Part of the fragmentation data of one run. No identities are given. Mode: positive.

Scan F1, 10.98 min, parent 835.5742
99.0754(9) 115.0715(16) 117.0851(21) 133.0832(19) 157.1171(18) 166.1210(10) 175.1318(18) 186.1214(9) 233.1729(38) 249.1062(28) 273.1898(10) 291.2097(14) 293.1359(12) 307.2603(100) 308.2633(32) 309.2736(11) 407.2954(15) 430.9096(10) 439.3386(8) 447.2922(10) 464.8232(10) 483.3501(15) 505.3269(12) 513.3931(59) 514.4000(17) 557.4206(31) 558.4208(9) 657.4932(9) 679.4492(11) 795.5447(13) 832.5923(23) 832.6719(10) 833.0981(34) 833.6037(32) 833.6881(42) 835.5733(52)

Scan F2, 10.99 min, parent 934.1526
133.0763(15) 145.0956(18) 149.1078(13) 157.1240(12) 158.1209(10) 221.1326(11) 243.1511(13) 291.2510(10) 310.2144(11) 333.2741(42) 337.1147(15) 338.1070(17) 365.1364(24) 367.1476(10) 430.9113(12) 438.7934(15) 464.7905(12) 498.9036(14) 513.4041(21) 514.3793(24) 540.3981(11) 557.4394(20) 558.4241(11) 559.3677(10) 587.5106(15) 615.5010(10) 641.4285(11) 760.7583(11) 866.4468(10) 904.5841(11) 914.1326(15) 919.6300(12) 930.8201(11) 931.6316(18) 931.7470(13) 934.1483(100)

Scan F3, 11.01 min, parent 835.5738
87.0396(7) 115.0707(7) 117.0841(12) 133.0826(13) 149.0925(16) 157.1221(8) 158.9559(7) 175.1310(18) 226.9480(8) 233.1738(21) 249.1092(20) 272.1809(7) 291.2158(16) 293.1484(7) 307.2596(100) 308.2674(29) 309.2722(13) 363.2422(10) 407.2959(10) 425.3108(10) 513.3885(49) 514.3914(27) 551.8830(9) 557.4230(16) 558.4205(15) 563.3801(8) 564.3819(9) 679.4607(15) 795.5281(9) 831.6852(9) 832.5913(19) 832.6830(8) 833.1046(30) 833.6143(18) 833.7020(14) 835.5720(54)

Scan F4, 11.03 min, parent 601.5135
132.9928(5) 133.9827(4) 157.1160(7) 158.9380(5) 158.9582(15) 161.0140(5) 179.9000(5) 198.1149(7) 199.9908(4) 203.1772(5) 216.9195(9) 217.0848(5) 226.9478(7) 233.0561(6) 261.1086(15) 268.2952(5) 319.1862(10) 328.2269(5) 328.9795(9) 333.0396(5) 337.1024(5) 338.1061(9) 365.0710(5) 365.1323(100) 366.1376(8) 383.0584(5) 438.3039(5) 448.2942(6) 505.3287(5) 535.3146(5) 545.3855(5) 563.4027(7) 564.3679(7) 598.6265(7) 599.5056(5) 601.5192(15)

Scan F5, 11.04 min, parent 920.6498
117.0866(41) 177.1446(41) 178.1288(40) 197.0806(37) 245.2223(43) 265.2586(40) 307.2634(71) 337.1059(46) 338.0999(50) 395.2840(42) 397.2789(59) 405.7997(48) 427.3454(38) 447.8984(43) 481.2484(44) 488.8221(37) 548.8258(41) 557.4247(61) 573.4181(51) 609.2790(39) 614.1056(48) 744.9430(39) 780.4067(39) 781.5488(71) 836.3967(41) 838.5533(49) 852.8539(39) 854.5784(43) 899.6260(43) 916.5885(82) 917.6044(100) 917.7212(85) 917.7711(74) 918.1018(48) 918.7555(60) 919.1046(41)

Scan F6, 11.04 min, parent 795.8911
99.0745(26) 115.0703(29) 117.0863(71) 157.1190(46) 159.1304(13) 166.1224(14) 173.1129(11) 175.1286(100) 176.1335(14) 186.1183(21) 215.1386(13) 233.1722(88) 291.2100(25) 349.2563(35) 358.2572(11) 367.2623(12) 401.7716(11) 407.3089(17) 425.3198(18) 447.2818(28) 456.3181(13) 500.3766(11) 505.3289(40) 506.3304(11) 541.3863(11) 558.4198(19) 563.3826(28) 564.3774(11) 616.4727(21) 621.4138(22) 657.4741(12) 679.4973(11) 680.4760(15) 737.4937(13) 790.5989(12) 793.5023(13)

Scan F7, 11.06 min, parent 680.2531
243.0974(1) 337.1032(45) 338.1049(7) 339.1061(1) 365.1336(100) 366.1371(20) 367.1400(3)

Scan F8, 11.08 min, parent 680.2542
337.1030(52) 338.1065(10) 365.1341(100) 366.1381(20) 367.1392(3)

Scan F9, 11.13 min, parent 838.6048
99.0786(22) 115.0694(34) 117.0869(43) 157.1157(18) 159.1342(21) 175.1290(38) 186.1201(32) 197.1085(20) 233.1731(50) 249.1080(18) 270.6970(21) 292.1672(16) 293.1337(16) 307.2592(85) 319.2148(16) 362.9204(16) 363.7395(18) 407.2942(26) 430.9153(17) 447.2966(18) 465.3392(17) 467.3183(25) 498.8911(18) 505.3359(33) 513.3931(56) 514.3973(37) 525.8432(15) 557.4135(27) 558.4192(31) 563.3777(19) 834.7136(16) 835.0684(79) 835.5740(83) 835.6976(19) 836.0724(100) 836.5777(38)

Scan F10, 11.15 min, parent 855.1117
108.0800(8) 115.0694(9) 117.0873(20) 133.0836(11) 175.1303(28) 233.1733(10) 249.1107(7) 307.2621(100) 308.2640(15) 331.2326(7) 334.2813(6) 356.0612(6) 357.0693(15) 363.2438(6) 371.1000(9) 372.0963(7) 382.7689(7) 389.2757(7) 438.2914(7) 439.3355(7) 447.1128(11) 447.2881(8) 483.3784(7) 489.3118(8) 507.4417(6) 513.3973(53) 514.3915(18) 515.3928(8) 557.4182(33) 558.4249(8) 674.5065(6) 719.6213(7) 737.4988(12) 851.6912(9) 852.7084(8) 855.1136(62)

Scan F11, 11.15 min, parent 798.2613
99.0762(33) 101.0920(17) 115.0701(30) 117.0863(96) 137.1028(11) 157.1199(36) 166.1224(19) 175.1297(100) 186.1202(15) 195.1453(23) 197.1104(15) 206.1350(22) 215.1472(26) 233.1723(87) 234.1760(24) 244.1643(24) 273.1846(16) 291.2127(33) 302.2076(15) 349.2540(14) 351.2199(11) 380.2408(14) 389.2511(28) 438.2890(27) 447.2952(37) 496.3218(18) 500.3799(12) 505.3355(30) 553.3540(13) 563.3773(34) 621.4185(34) 679.4523(33) 737.5062(30) 738.5060(13) 795.5455(33) 796.5511(17)

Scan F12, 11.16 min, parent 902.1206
176.1390(6) 221.1327(14) 225.1200(7) 226.9496(11) 279.2256(13) 307.2628(40) 308.2663(8) 337.1027(45) 338.1028(13) 351.2874(7) 352.8858(9) 362.8933(7) 365.1339(100) 366.1390(14) 385.7534(7) 408.3043(7) 466.3138(8) 506.2662(9) 513.3879(21) 514.3877(14) 557.4147(20) 561.4860(11) 562.5023(8) 585.4927(10) 586.4913(9) 587.4988(55) 588.5076(9) 589.4969(16) 620.4198(6) 736.4891(7) 898.6393(26) 899.1509(14) 899.6443(16) 899.7465(21) 900.1387(11) 902.1228(25)

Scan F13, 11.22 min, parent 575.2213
123.0193(7) 140.0541(6) 147.0140(5) 152.0004(6) 158.9611(5) 184.1034(9) 216.9206(6) 233.0240(6) 234.0798(7) 258.9467(8) 261.1040(55) 261.1466(6) 262.1093(10) 263.1585(8) 263.9574(6) 300.9673(6) 307.8968(7) 337.0996(92) 338.1025(45) 365.1340(100) 366.1363(27) 573.3994(7)

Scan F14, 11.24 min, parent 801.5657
99.0748(24) 115.0702(31) 117.0872(74) 157.1179(63) 159.1338(16) 175.1299(94) 186.1187(52) 206.1360(35) 215.1418(43) 233.1717(100) 244.1624(35) 273.1859(29) 291.2134(44) 292.2161(16) 302.2051(26) 331.2108(24) 380.2415(33) 389.2507(39) 409.2593(30) 409.7683(16) 438.2861(38) 447.2901(71) 467.3039(43) 496.3269(32) 496.8285(22) 505.3329(57) 525.3479(43) 554.3718(18) 563.3770(55) 621.4153(33) 679.4588(38) 737.5017(40) 738.5004(26) 795.5424(46) 796.5406(26) 801.5550(28)

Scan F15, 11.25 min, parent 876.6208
87.0376(8) 117.0847(13) 149.0931(15) 157.1183(11) 175.1314(21) 177.1114(13) 192.1540(10) 233.1747(21) 283.1729(9) 293.1320(13) 307.2604(100) 308.2548(11) 309.2219(13) 337.1016(66) 338.1012(13) 385.2538(13) 397.3202(8) 404.7864(9) 412.8794(10) 425.2980(8) 431.3459(10) 439.3413(14) 464.3421(10) 513.3320(8) 513.3977(43) 514.3930(18) 557.4178(20) 559.5010(11) 561.4802(24) 562.4848(15) 617.4451(8) 655.5437(10) 796.5317(9) 873.5677(13) 873.7259(9) 876.6196(87)

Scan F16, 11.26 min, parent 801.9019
99.0775(35) 115.0709(35) 117.0864(74) 157.1185(83) 175.1303(100) 186.1226(46) 195.1456(19) 215.1444(45) 233.1716(100) 244.1634(44) 247.8257(20) 255.1564(23) 273.1841(31) 291.2146(26) 302.2047(19) 331.2205(20) 389.2516(40) 407.2978(21) 409.7676(17) 438.2860(26) 447.2926(59) 456.3084(20) 467.3082(37) 467.8089(22) 496.3286(31) 496.8302(20) 505.3319(59) 525.3454(31) 563.3768(32) 583.3922(20) 621.4147(26) 641.4288(18) 679.4554(37) 680.4700(20) 737.5014(39) 795.5446(41)

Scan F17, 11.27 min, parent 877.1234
117.0875(24) 149.0921(19) 149.1287(11) 157.1180(24) 175.1262(12) 176.1389(7) 186.1215(9) 199.1286(7) 215.1433(10) 233.1717(18) 244.1551(8) 249.1097(12) 300.7261(9) 307.2624(85) 308.2749(11) 312.2073(7) 330.7111(9) 337.0997(67) 382.7879(10) 385.2625(14) 400.9469(9) 427.3037(8) 434.9426(11) 495.3430(8) 513.3875(44) 514.4025(35) 557.4153(26) 558.4177(13) 560.9139(9) 561.4827(18) 562.4934(9) 565.2955(7) 808.5869(8) 810.6208(7) 874.7238(9) 877.1238(100)

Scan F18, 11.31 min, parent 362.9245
105.0290(100) 105.0527(4) 106.0327(17) 163.0712(53) 164.0749(17) 164.9116(4) 361.2343(4)

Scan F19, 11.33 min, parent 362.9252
77.0376(7) 91.0483(3) 105.0305(100) 106.0326(10) 111.1112(4) 123.0377(4) 163.0733(33) 164.0740(4) 221.0901(3) 243.0994(9) 319.0680(4) 361.1828(3)

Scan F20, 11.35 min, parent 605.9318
156.1431(12) 186.1266(7) 226.9486(12) 233.0194(15) 234.0249(8) 245.2227(7) 247.2394(17) 255.9884(9) 261.1087(23) 265.2524(48) 293.1397(9) 296.2304(7) 305.8740(12) 311.2934(75) 312.2906(10) 313.0695(8) 337.1067(74) 365.1369(100) 366.0779(9) 366.1344(34) 371.2267(8) 380.2387(6) 395.9460(9) 469.1129(6) 469.1824(9) 495.3273(8) 497.7437(7) 505.3555(11) 525.3488(9) 553.3592(11) 563.4110(7) 564.3881(10) 602.3953(11) 602.5186(13) 603.4157(12) 603.4696(7)

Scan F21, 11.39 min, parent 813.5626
87.0372(6) 123.1127(10) 133.0829(25) 149.0934(10) 158.1245(6) 165.0907(8) 184.0694(9) 226.9544(13) 249.1065(30) 264.1778(7) 271.2381(6) 287.1938(6) 293.1339(10) 306.2449(7) 307.2585(100) 308.2599(18) 309.2870(14) 337.1138(14) 351.2872(14) 365.1290(22) 366.1360(8) 385.7579(6) 425.3741(7) 441.8037(7) 451.2794(6) 513.3907(24) 513.6810(7) 514.3972(14) 515.3719(6) 533.8470(7) 557.4206(12) 558.4169(9) 810.5944(11) 811.0835(17) 811.5912(10) 813.5684(44)

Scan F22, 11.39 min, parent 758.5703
149.0905(4) 158.9649(5) 177.0454(3) 184.0697(100) 185.0785(4) 190.9018(2) 204.1784(3) 215.1630(2) 224.0941(3) 226.9452(4) 243.2356(2) 249.1094(3) 252.8800(3) 297.2719(4) 304.0970(2) 337.1252(3) 365.1376(3) 367.3544(3) 373.2189(2) 379.2497(3) 391.3057(4) 392.9874(3) 395.2231(2) 405.8571(2) 417.2629(4) 420.8846(3) 422.8839(2) 445.2350(24) 446.2383(6) 487.3244(3) 488.9414(3) 496.3427(3) 552.9114(3) 755.6018(3) 756.6318(4) 758.5695(13)

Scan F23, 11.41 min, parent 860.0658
115.0714(15) 117.0859(12) 149.0926(10) 157.1202(20) 175.1082(9) 175.1307(28) 233.1721(18) 249.1078(16) 249.1992(10) 254.1480(8) 272.1853(9) 306.1998(14) 306.2441(9) 307.2602(100) 308.2661(13) 309.2668(8) 311.2057(8) 360.2565(11) 385.7669(10) 389.2460(8) 407.2914(9) 425.3769(9) 426.3839(10) 459.6673(10) 467.3091(10) 513.3902(46) 514.3962(14) 553.3666(12) 557.3967(17) 679.4653(10) 856.5630(9) 857.0840(56) 857.5812(62) 857.9615(9) 858.0790(46) 860.0561(38)

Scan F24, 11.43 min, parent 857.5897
99.0407(9) 109.1030(9) 115.0654(8) 117.0874(8) 133.0829(18) 149.0919(8) 157.1214(9) 175.0911(8) 175.1306(27) 191.1058(9) 233.1716(13) 244.1707(10) 289.2534(8) 293.1328(21) 307.2603(100) 308.2699(17) 367.2629(7) 438.2885(10) 439.3595(7) 447.2898(12) 467.3003(9) 496.3318(10) 505.3305(13) 513.3913(47) 514.3967(26) 557.4211(33) 558.4210(15) 564.3753(10) 567.8857(9) 795.5283(8) 854.6066(41) 855.1099(71) 855.5521(8) 855.6060(39) 855.7313(9) 857.5841(73)

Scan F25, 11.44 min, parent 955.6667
95.0827(8) 107.1322(6) 115.0703(7) 146.0652(7) 165.1149(7) 187.1484(9) 194.1383(6) 221.1340(10) 225.1428(7) 226.9492(21) 244.8399(11) 268.9387(7) 291.2100(9) 310.1782(7) 337.1023(6) 347.2267(6) 349.2603(6) 359.9652(6) 365.1348(100) 366.1387(8) 383.3044(6) 394.7841(6) 464.3347(8) 467.3127(7) 574.4621(6) 589.4508(6) 613.5099(27) 613.5897(9) 614.5272(26) 615.5221(7) 639.9514(7) 641.4951(6) 643.5711(6) 669.4431(7) 925.6200(7) 942.4354(8)

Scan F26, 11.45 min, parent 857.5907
115.0731(11) 117.0870(15) 133.0804(14) 157.1176(20) 175.1308(12) 186.1199(9) 215.1484(7) 233.1737(22) 247.8315(8) 249.1078(13) 269.2360(6) 293.1337(14) 302.2077(6) 306.2108(9) 307.2608(100) 308.2651(30) 351.2907(9) 363.2601(10) 385.2542(8) 389.2750(7) 389.7639(6) 447.2979(8) 497.7135(8) 505.3405(7) 513.3917(43) 514.3932(22) 515.4073(7) 525.3545(9) 557.4206(21) 558.4233(18) 563.3750(15) 646.4844(6) 854.6064(30) 855.1125(48) 855.6111(33) 857.5842(72)

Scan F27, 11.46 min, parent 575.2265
104.0082(6) 158.9586(8) 167.0095(9) 202.8965(5) 244.0910(6) 259.0934(7) 261.1060(48) 262.1125(10) 263.9681(9) 301.1431(6) 319.2317(6) 335.1792(6) 337.1010(100) 338.1064(22) 339.1028(12) 365.1374(64) 366.1334(34) 372.9494(5) 376.0222(6) 378.1170(5) 473.3237(6) 503.3285(5) 573.4941(10)

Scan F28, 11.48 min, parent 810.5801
81.0666(6) 93.0631(6) 110.1022(7) 149.0930(9) 215.1681(6) 218.9160(8) 229.1991(6) 249.1064(9) 258.1945(7) 291.2700(8) 293.1304(12) 307.2587(100) 308.2641(11) 319.2256(6) 333.2733(10) 341.2292(6) 361.7347(7) 361.7935(7) 365.1333(16) 379.2393(6) 389.2721(6) 413.3920(6) 441.3769(6) 495.2910(5) 503.3058(6) 513.3940(36) 514.3984(19) 557.4213(18) 559.4402(6) 669.4182(10) 690.5078(7) 737.5132(6) 806.5889(6) 807.6415(8) 808.5545(11) 810.5735(34)

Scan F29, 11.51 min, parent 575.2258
89.0508(8) 132.9850(6) 134.9992(8) 195.9766(9) 215.9978(7) 226.9529(6) 243.0956(5) 254.9876(7) 261.1049(19) 262.1132(8) 269.0703(8) 277.1799(5) 337.1041(100) 365.1374(43) 366.1317(12) 367.1380(8) 372.0911(6) 399.1724(8)

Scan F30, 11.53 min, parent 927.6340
127.1065(8) 133.0805(7) 145.0972(10) 149.0677(9) 173.1358(8) 181.0800(9) 197.1333(9) 279.1221(8) 303.1974(7) 337.1016(71) 338.1120(16) 339.1156(7) 352.9078(8) 354.8867(8) 365.1465(15) 366.1392(11) 378.8170(7) 405.9125(8) 413.2507(8) 429.2194(7) 447.9033(9) 521.4276(7) 588.5510(7) 613.5186(100) 613.6812(7) 614.5209(48) 615.5174(11) 625.4749(7) 638.8450(9) 737.5015(9) 754.4060(9) 804.2267(9) 817.0732(7) 861.9320(10) 864.9821(8) 923.6056(9)

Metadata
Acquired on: maXis
Study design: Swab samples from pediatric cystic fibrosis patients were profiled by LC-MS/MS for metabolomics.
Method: maXis LC-MS/MS
Run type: pooled QC
Title: Pediatric CF samples
Keywords: Cystic fibrosis, pediatric
